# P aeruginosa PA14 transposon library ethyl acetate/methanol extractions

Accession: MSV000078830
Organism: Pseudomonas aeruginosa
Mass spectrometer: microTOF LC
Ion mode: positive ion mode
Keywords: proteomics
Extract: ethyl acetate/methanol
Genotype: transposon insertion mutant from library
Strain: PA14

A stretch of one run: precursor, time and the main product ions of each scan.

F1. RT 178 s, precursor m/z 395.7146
70.065 695
91.053 154
107.075 109
109.069 96
114.085 102
120.079 423
127.092 102
132.098 163
136.075 999
137.074 291
148.047 122
155.082 410
168.139 102
182.093 109
188.102 109
215.112 112
217.137 823
218.135 189
229.151 403
231.114 115
233.133 493
234.126 118
245.128 551
252.137 128
257.137 147
261.120 522
262.123 102
273.129 99
318.139 125
319.148 112
341.144 112
342.169 128
353.989 102
371.212 128
390.177 128
392.178 170

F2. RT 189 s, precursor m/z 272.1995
117.065 41
134.054 45
144.049 50
146.098 50
159.066 168
168.012 47
170.125 65
172.085 43
173.081 84
184.072 215
185.084 71
186.086 159
198.092 80
221.041 50
224.170 67
228.090 54
256.147 50
270.181 362
272.199 999

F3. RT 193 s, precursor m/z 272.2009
91.048 74
139.074 56
145.060 52
146.060 56
147.071 108
155.991 68
156.086 38
158.060 48
159.067 215
160.076 64
169.088 40
172.069 50
173.081 46
175.066 50
184.077 189
185.075 98
186.053 34
187.089 48
198.077 62
200.107 114
206.047 64
229.169 42
252.123 60
256.126 42
267.752 66
270.183 421
272.201 999

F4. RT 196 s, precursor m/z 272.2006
90.899 55
93.075 73
120.091 65
154.021 57
159.066 328
160.069 134
170.059 65
170.192 55
172.078 158
173.085 101
184.074 199
185.078 97
186.085 57
188.067 59
198.089 53
199.089 69
202.113 59
212.111 41
214.121 59
224.098 73
235.142 55
241.122 53
248.151 55
256.136 101
270.184 284
272.198 999

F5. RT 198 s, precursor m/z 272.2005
142.066 45
144.071 53
158.059 49
159.066 340
160.077 100
168.930 43
172.009 83
172.073 162
173.085 111
175.061 71
176.071 60
184.075 386
185.081 245
189.073 68
190.030 40
196.105 51
198.098 51
200.107 40
215.120 38
225.058 58
244.160 47
270.185 388
272.201 999

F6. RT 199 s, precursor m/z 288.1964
130.055 63
158.056 74
159.066 150
160.069 183
162.051 63
171.066 55
172.068 124
173.081 42
174.063 53
175.063 322
176.079 46
182.093 59
183.069 126
184.073 97
185.079 93
186.081 86
187.082 53
189.102 57
196.097 40
197.080 72
198.087 70
199.089 67
202.102 55
266.169 61
268.160 55
269.161 114
270.185 131
271.188 42
286.178 209
288.196 999

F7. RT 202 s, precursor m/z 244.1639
100.990 104
131.031 84
153.059 88
159.068 999
160.075 152
162.059 116
172.076 353
173.081 249
175.066 197
176.075 136
183.064 104
184.068 176
185.081 357
188.076 88
198.088 213
199.098 84
200.143 128
212.102 92
226.121 132
242.093 96
242.163 185

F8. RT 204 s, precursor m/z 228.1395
117.051 71
130.066 67
152.052 73
153.067 57
158.058 205
158.955 33
159.067 999
160.072 106
169.129 55
172.077 250
173.081 71
179.056 98
180.067 364
181.070 53
183.074 51
184.007 69
184.073 83
185.081 49
186.093 53
198.087 116
212.046 53

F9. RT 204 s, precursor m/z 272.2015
118.914 29
146.052 31
147.071 30
151.063 24
159.064 448
160.073 51
168.080 35
172.073 180
173.081 97
182.084 34
184.075 276
185.079 297
186.092 30
187.098 27
189.074 36
196.061 27
198.094 71
225.077 33
237.091 38
250.002 31
270.184 489
272.200 999

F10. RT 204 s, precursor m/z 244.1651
105.033 102
154.070 43
158.055 84
159.067 378
160.067 132
162.054 61
168.078 121
170.059 66
171.066 46
172.072 171
173.074 125
175.056 168
176.071 55
177.036 43
180.026 55
183.066 77
184.071 82
185.081 59
187.059 57
188.067 46
198.090 61
199.062 82
216.103 48
228.109 46
242.143 57
244.167 999

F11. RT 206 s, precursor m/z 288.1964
89.036 39
116.047 46
128.049 49
129.068 48
143.071 35
145.052 33
146.025 23
158.061 81
159.065 517
160.074 119
161.038 64
162.053 112
169.133 32
172.072 145
176.083 54
183.069 71
184.073 195
185.079 71
186.080 83
188.067 29
198.089 57
199.107 33
200.103 41
201.081 38
226.121 38
228.138 29
242.153 29
250.990 36
254.156 39
258.155 57
268.201 38
270.180 145
271.194 28
272.183 23
286.178 228
288.197 999

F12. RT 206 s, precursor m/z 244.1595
92.063 78
113.086 94
130.066 87
132.046 97
136.016 118
144.048 75
146.055 154
147.063 75
154.070 97
156.081 160
158.061 492
159.065 999
160.069 245
162.053 661
170.059 87
172.076 438
173.085 81
174.063 78
175.058 682
176.069 97
183.066 69
184.080 187
185.083 160
186.084 175
188.077 100
189.073 109
197.079 148
198.089 109
199.080 75
211.100 87
212.108 178
215.092 87
216.095 353
217.114 118
227.118 109
242.153 109

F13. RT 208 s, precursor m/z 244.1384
93.056 69
117.051 86
128.056 64
130.061 103
131.067 80
132.083 72
144.038 83
146.021 92
153.091 80
154.070 80
158.057 261
159.065 999
160.074 69
162.052 277
166.059 83
172.076 147
173.077 169
175.060 344
176.066 108
183.069 133
184.073 405
184.162 61
185.084 80
186.044 64
187.054 89
188.067 75
189.073 78
197.083 202
198.090 422
199.098 133
200.107 80
212.102 139
216.094 150
217.116 78
226.121 86
242.149 239

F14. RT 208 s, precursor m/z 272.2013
119.053 20
130.031 33
131.067 33
143.071 29
145.052 21
149.040 25
158.051 26
159.067 421
160.067 40
168.083 39
169.087 22
172.071 111
173.081 20
175.069 75
176.075 40
177.045 27
178.038 19
180.068 42
183.990 19
184.074 251
185.079 127
186.090 141
188.071 23
197.079 22
198.086 81
200.152 24
203.084 24
207.064 20
214.112 24
218.085 26
219.008 31
228.138 32
243.106 26
244.170 28
270.184 301
272.200 999

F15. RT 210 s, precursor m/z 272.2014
130.076 24
134.032 30
156.086 20
156.972 19
159.067 329
160.070 56
161.095 19
162.055 24
168.079 37
169.096 20
172.072 175
173.077 47
174.055 24
175.068 19
183.882 13
184.073 365
185.083 156
186.086 69
187.093 43
188.061 17
198.110 20
199.093 42
200.064 20
203.111 16
206.056 22
224.059 23
234.996 17
270.184 414
272.197 999

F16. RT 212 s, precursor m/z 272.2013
84.045 20
95.090 16
146.052 12
156.071 17
158.058 17
159.067 260
160.068 32
161.127 16
168.082 26
169.079 23
172.075 236
173.082 99
174.089 12
175.060 28
184.074 145
185.079 77
186.089 50
187.089 44
188.067 28
198.095 26
199.102 10
200.125 21
202.086 12
206.056 18
214.075 20
228.109 17
256.177 34
258.150 13
270.185 419
272.200 999

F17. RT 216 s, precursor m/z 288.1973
70.061 28
130.065 38
147.067 22
158.058 91
159.066 384
160.064 34
162.055 80
170.059 26
172.075 186
173.081 21
175.064 97
176.065 40
180.077 27
183.062 25
184.075 133
186.086 159
188.071 42
189.065 29
190.083 19
197.080 26
198.089 73
198.820 33
199.096 48
200.113 21
201.082 22
202.078 26
211.097 21
226.121 17
240.131 43
240.243 18
244.141 22
270.183 169
271.189 44
272.182 19
286.178 261
288.195 999

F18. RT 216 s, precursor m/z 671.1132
168.021 44
190.026 43
210.065 27
246.000 201
247.080 31
248.016 28
262.098 52
269.068 41
303.055 36
315.090 36
327.059 23
336.229 25
340.155 36
345.176 30
347.048 999
348.049 150
349.056 109
350.061 25
373.215 33
381.262 32
441.252 26

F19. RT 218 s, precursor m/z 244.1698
117.059 21
130.062 23
145.099 13
146.060 19
147.071 12
155.061 11
156.079 19
159.068 320
160.073 50
162.058 71
172.074 199
173.078 38
174.061 23
175.062 44
175.123 16
176.074 15
184.076 116
185.082 86
186.086 74
187.098 14
188.076 16
189.074 17
198.096 43
199.090 13
200.098 14
210.084 12
213.032 15
214.122 19
242.151 83
244.170 999

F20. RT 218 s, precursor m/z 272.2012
67.980 20
118.047 25
132.047 22
145.053 20
146.060 17
147.069 22
153.012 18
157.092 25
159.068 350
160.072 51
161.104 22
162.059 38
163.052 17
168.079 42
172.076 271
173.080 59
174.083 35
175.062 50
179.052 32
183.066 40
184.076 430
185.084 191
186.085 54
198.092 26
199.099 47
200.101 22
201.064 24
208.056 20
210.139 23
213.106 35
214.122 22
224.056 20
225.068 42
226.112 17
270.184 425
272.199 999

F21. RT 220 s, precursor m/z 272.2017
154.047 18
158.065 31
159.067 295
160.064 36
161.071 19
168.081 41
172.077 206
173.085 41
174.084 34
175.063 25
176.069 40
178.051 50
179.060 135
180.060 35
183.066 27
184.076 354
185.081 127
186.089 78
187.098 19
195.027 24
199.098 31
206.048 117
207.052 85
208.061 28
214.079 20
222.199 19
222.788 21
224.059 109
225.058 37
235.049 21
236.042 27
238.035 19
248.131 20
252.052 20
270.183 514
272.199 999

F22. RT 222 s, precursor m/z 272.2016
92.057 41
102.089 20
120.043 14
130.062 68
131.060 15
145.045 17
146.060 33
158.064 36
159.067 439
160.070 64
167.080 15
170.067 18
172.074 279
173.084 35
174.198 22
175.061 42
178.047 14
179.060 47
184.074 317
185.080 191
186.084 58
187.095 20
196.061 16
198.084 36
199.097 15
200.111 18
201.108 19
206.047 26
207.053 35
210.093 19
212.110 16
225.061 22
227.129 16
248.734 25
270.185 478
272.199 999

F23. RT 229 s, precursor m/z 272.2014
120.045 19
122.098 12
130.062 19
146.060 9
156.095 10
158.055 15
159.068 273
160.071 80
167.039 8
168.078 56
170.098 15
172.075 204
173.078 48
174.089 12
175.059 45
176.071 9
183.066 48
184.074 184
185.084 178
186.089 141
187.093 14
188.076 10
189.083 10
190.083 8
198.090 75
199.099 12
207.055 9
214.084 9
224.037 13
228.143 16
251.203 18
270.185 268
272.200 999

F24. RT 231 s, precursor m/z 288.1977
116.054 19
129.068 22
130.062 27
144.041 47
146.060 66
147.063 21
156.075 21
159.066 320
160.072 58
162.055 99
163.059 36
172.075 133
173.079 47
174.050 23
175.061 208
176.067 54
183.069 31
184.073 113
186.091 69
187.087 26
188.073 47
198.090 98
199.100 25
200.058 20
202.083 23
213.106 20
214.116 27
240.141 26
242.187 19
246.147 22
254.151 20
269.172 19
270.181 43
271.188 27
286.180 250
288.197 999

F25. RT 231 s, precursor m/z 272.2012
92.057 13
96.933 16
115.081 16
120.043 11
130.062 19
131.075 16
132.076 14
146.060 27
158.062 30
159.067 380
160.071 73
162.059 13
168.083 37
169.089 16
170.051 15
171.063 13
172.073 138
172.160 19
173.078 54
174.082 14
175.064 35
178.047 13
184.075 289
185.080 98
186.085 67
187.083 23
188.072 24
196.070 15
198.090 34
199.103 10
200.105 37
211.083 11
228.139 18
238.123 13
270.186 367
272.199 999

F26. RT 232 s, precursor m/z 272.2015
130.066 10
131.075 12
144.048 11
158.058 24
159.066 299
160.074 91
161.075 9
162.051 11
167.063 12
168.080 56
169.085 16
172.076 156
173.076 37
175.063 37
178.039 12
180.077 10
183.062 13
184.075 325
185.082 155
185.859 11
186.087 82
187.092 26
194.974 10
198.093 24
199.103 16
200.113 13
210.093 9
212.103 14
214.122 11
270.185 439
272.199 999

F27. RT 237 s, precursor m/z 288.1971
130.067 18
143.086 13
144.043 39
145.053 21
146.063 27
156.079 18
158.058 75
159.068 200
160.072 45
161.079 14
162.057 48
163.059 19
172.073 52
173.080 31
174.054 16
175.060 202
176.066 32
182.093 29
183.065 20
184.077 121
185.078 23
186.084 100
187.090 13
188.071 22
189.081 19
190.086 23
198.089 92
202.079 28
211.096 12
214.086 25
240.142 28
241.271 18
270.187 21
278.188 14
286.181 256
288.197 999

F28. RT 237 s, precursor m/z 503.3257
129.083 52
135.119 68
136.121 55
153.125 157
159.079 55
171.133 184
175.066 98
178.047 77
244.163 999
245.178 116
260.163 800
261.164 129
300.154 52
305.178 50
371.161 48
396.128 52
398.376 77
409.160 59

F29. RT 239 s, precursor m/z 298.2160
110.070 40
146.061 45
147.071 47
159.065 244
160.085 77
172.074 383
173.079 66
175.066 57
179.052 60
184.076 79
188.067 79
196.079 55
198.038 53
198.101 42
200.077 62
226.121 51
228.138 66
280.168 51
282.049 64
283.067 40
296.207 136
298.212 999

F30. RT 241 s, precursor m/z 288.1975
118.067 16
130.069 27
144.043 24
145.047 17
146.059 78
147.065 18
156.079 13
158.058 81
159.067 274
160.071 81
162.055 84
163.057 15
172.075 104
173.081 16
174.053 28
175.060 181
176.067 66
183.067 36
184.076 151
185.079 71
186.083 107
187.063 22
188.070 54
189.072 14
198.090 165
199.099 22
200.081 15
201.077 22
202.088 38
212.104 44
228.137 15
240.138 15
256.172 14
270.184 50
286.180 339
288.196 999

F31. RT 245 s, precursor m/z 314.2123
130.062 98
146.034 60
158.060 100
159.067 333
160.072 244
167.039 109
169.105 77
170.076 77
172.075 284
175.060 273
176.071 77
179.086 121
183.066 66
184.071 103
185.084 115
186.094 69
188.067 158
189.074 69
196.085 83
198.083 144
199.078 69
200.098 129
210.095 86
213.106 92
216.094 115
224.113 66
225.116 69
226.083 92
241.133 86
244.134 106
294.177 86
296.196 123
297.199 138
298.208 126
312.178 72
314.213 999

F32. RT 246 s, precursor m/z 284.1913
77.000 73
115.060 86
116.062 82
146.055 164
156.074 75
157.092 73
158.059 425
159.067 562
160.071 155
162.054 286
168.004 77
172.070 445
174.059 237
175.061 607
177.037 113
180.077 75
183.067 354
184.076 955
185.078 275
186.055 999
187.055 175
188.069 248
196.078 146
198.088 966
199.088 117
200.077 228
201.073 75
202.090 120
207.101 80
210.084 86
212.106 195
214.094 95
226.123 452
237.100 97
240.140 175
256.167 102

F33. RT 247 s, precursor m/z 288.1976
130.064 15
132.044 12
146.058 20
156.079 14
158.060 41
159.067 290
160.070 59
162.054 121
163.058 42
167.072 16
171.066 22
172.074 112
173.079 19
174.055 24
175.063 147
176.064 17
180.084 12
183.069 22
184.075 166
185.083 54
186.071 26
188.071 80
197.083 17
198.092 135
199.091 24
200.100 25
201.079 24
202.084 26
212.105 34
214.125 12
226.125 15
240.137 16
268.169 13
270.186 66
286.181 488
288.195 999

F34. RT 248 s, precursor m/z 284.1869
129.070 77
131.048 80
145.053 77
146.058 169
156.085 96
158.062 360
159.070 454
160.070 55
162.057 173
168.082 80
171.065 121
172.072 240
174.055 181
175.065 333
176.066 149
178.073 47
180.077 55
183.068 268
184.075 999
185.083 251
186.060 541
188.067 70
196.068 92
198.090 747
199.094 95
200.074 62
202.084 116
211.092 80
212.106 198
216.169 47
221.269 55
224.100 83
226.119 79
240.133 133
244.171 46
268.169 47

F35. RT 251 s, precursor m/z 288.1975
116.047 14
130.064 32
146.058 57
147.066 23
156.082 19
158.059 52
159.066 291
160.073 33
162.054 120
163.059 26
171.070 15
172.075 82
173.080 42
174.053 40
175.062 105
176.066 36
183.071 62
184.073 152
185.081 64
186.062 104
187.062 27
188.067 42
189.073 27
196.077 19
197.085 16
198.090 240
199.095 66
201.075 23
202.085 28
211.097 18
212.105 49
216.103 19
240.137 43
268.168 27
286.180 418
288.195 999

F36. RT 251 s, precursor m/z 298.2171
131.045 85
146.075 144
158.055 108
159.067 684
160.073 135
172.075 999
173.081 333
177.034 148
184.074 243
188.094 112
198.092 99
199.101 153
200.107 117
216.141 135
224.113 99
225.078 135
296.198 283

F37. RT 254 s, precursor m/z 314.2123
115.053 67
116.050 72
119.074 75
129.046 83
132.047 75
144.041 80
156.078 80
159.067 253
160.072 160
162.059 80
172.076 237
173.081 145
174.050 98
175.059 289
176.067 108
181.062 93
184.077 410
185.081 75
188.084 67
194.097 93
200.080 85
202.086 72
203.066 59
211.101 67
214.065 75
214.131 108
216.091 209
222.094 72
243.046 77
262.046 62
269.193 67
272.213 70
284.194 62
286.207 80
297.202 83
314.210 999

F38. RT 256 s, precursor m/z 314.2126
130.004 121
140.990 59
146.056 76
153.059 56
158.068 115
159.068 690
160.073 396
162.035 76
168.070 73
172.074 241
175.066 79
176.074 191
183.064 233
184.076 362
185.099 76
186.084 65
188.068 222
190.048 81
190.945 65
195.063 79
197.080 95
197.160 109
198.090 171
200.104 143
201.100 70
212.112 95
216.104 135
222.104 79
229.102 59
230.107 101
238.121 101
243.076 67
250.032 65
256.269 76
298.220 67
314.208 999

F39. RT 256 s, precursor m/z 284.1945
120.045 25
130.065 27
132.040 37
146.059 79
147.068 27
154.063 34
156.080 76
158.062 229
159.068 338
160.074 105
161.079 25
162.056 111
170.058 72
171.066 33
172.075 275
174.056 71
175.060 113
176.068 87
177.039 30
183.067 265
184.075 662
185.083 144
186.058 237
188.069 109
196.075 42
197.085 40
198.091 999
199.096 149
201.075 44
202.093 27
210.095 34
211.100 31
212.105 141
216.129 28
226.122 151
240.137 119

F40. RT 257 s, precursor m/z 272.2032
145.052 8
147.066 8
158.061 12
159.069 367
160.073 55
168.081 45
172.076 212
173.080 53
175.062 28
183.067 8
184.076 315
185.083 152
186.090 53
188.072 8
198.090 17
270.187 388
272.203 999
